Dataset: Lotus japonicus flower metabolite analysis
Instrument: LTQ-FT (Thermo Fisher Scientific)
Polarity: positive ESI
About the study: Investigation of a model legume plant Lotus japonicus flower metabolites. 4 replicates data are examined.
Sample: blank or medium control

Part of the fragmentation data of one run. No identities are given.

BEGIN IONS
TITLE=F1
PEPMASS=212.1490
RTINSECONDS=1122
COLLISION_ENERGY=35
195.061 100
END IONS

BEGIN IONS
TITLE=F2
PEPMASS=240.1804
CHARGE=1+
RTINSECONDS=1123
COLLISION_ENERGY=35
195.139 100
196.139 9
END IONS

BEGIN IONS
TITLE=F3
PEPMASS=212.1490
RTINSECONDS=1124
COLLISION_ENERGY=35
195.087 100
END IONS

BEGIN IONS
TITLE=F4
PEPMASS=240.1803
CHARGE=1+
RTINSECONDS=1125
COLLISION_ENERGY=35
195.109 100
196.120 9
END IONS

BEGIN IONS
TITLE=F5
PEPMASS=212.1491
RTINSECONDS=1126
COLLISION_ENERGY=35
195.219 100
END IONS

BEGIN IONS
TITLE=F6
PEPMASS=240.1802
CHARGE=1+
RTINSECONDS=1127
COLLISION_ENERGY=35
195.123 100
196.120 10
END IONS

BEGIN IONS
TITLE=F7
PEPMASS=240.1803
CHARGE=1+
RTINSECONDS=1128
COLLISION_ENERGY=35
195.143 100
196.114 9
END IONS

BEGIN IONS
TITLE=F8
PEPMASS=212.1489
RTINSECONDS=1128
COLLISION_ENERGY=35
195.127 100
END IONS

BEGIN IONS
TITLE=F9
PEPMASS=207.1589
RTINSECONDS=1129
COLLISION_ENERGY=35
107.125 2
133.091 49
134.152 2
145.090 31
151.096 100
152.186 4
189.046 2
END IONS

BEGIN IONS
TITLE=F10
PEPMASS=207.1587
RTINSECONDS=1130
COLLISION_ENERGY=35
101.069 2
133.098 51
134.128 3
145.108 32
151.073 100
152.181 3
189.195 2
END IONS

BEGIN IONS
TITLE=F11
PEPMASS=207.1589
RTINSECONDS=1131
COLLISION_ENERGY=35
101.091 2
133.125 56
134.166 3
145.130 33
151.067 100
189.133 2
END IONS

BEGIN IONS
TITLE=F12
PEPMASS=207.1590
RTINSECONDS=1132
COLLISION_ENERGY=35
89.058 29
101.113 2
133.157 56
145.124 32
151.096 100
END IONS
